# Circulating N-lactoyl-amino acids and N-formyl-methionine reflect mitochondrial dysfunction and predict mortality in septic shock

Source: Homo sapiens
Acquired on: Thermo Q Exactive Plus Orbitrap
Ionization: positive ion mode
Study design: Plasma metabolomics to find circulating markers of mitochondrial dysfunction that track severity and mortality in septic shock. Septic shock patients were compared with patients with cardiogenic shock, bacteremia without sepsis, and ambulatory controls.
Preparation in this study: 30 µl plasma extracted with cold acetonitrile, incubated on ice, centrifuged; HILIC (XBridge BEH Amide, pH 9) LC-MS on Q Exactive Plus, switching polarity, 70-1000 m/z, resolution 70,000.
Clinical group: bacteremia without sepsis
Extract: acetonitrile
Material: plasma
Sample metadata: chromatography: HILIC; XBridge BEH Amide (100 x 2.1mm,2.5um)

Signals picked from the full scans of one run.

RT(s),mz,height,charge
303,217.056,1.8e5,-
303,134.092,1.6e5,-
303,204.030,8.7e4,-
303,265.116,8.2e4,-
303,96.044,7.9e4,-
303,135.080,6.5e4,-
304,195.074,7.6e5,-
304,199.069,3.2e5,-
304,157.097,2.6e5,-
304,98.060,2.2e5,-
304,176.128,2.0e5,-
304,394.152,1.7e5,-
304,309.035,1.6e5,-
304,219.047,1.5e5,-
304,158.092,1.2e5,-
304,219.018,7.9e4,-
304,457.161,7.9e4,-
304,74.024,6.9e4,-
304,315.087,6.2e4,-
304,572.235,5.6e4,-
304,71.062,5.6e4,-
304,454.161,5.4e4,-
305,397.122,8.5e5,1
305,145.097,7.2e5,-
305,118.123,6.1e5,-
305,221.063,3.3e5,-
305,249.096,3.1e5,-
305,302.072,2.4e5,-
305,396.126,2.3e5,-
305,227.083,2.1e5,-
305,390.105,1.8e5,-
305,528.133,1.4e5,-
305,150.000,1.4e5,-
305,388.133,1.3e5,-
305,402.145,1.2e5,-
305,224.043,1.1e5,-
305,98.035,1.0e5,-
305,193.099,9.8e4,-
305,407.075,8.4e4,-
305,230.133,8.3e4,-
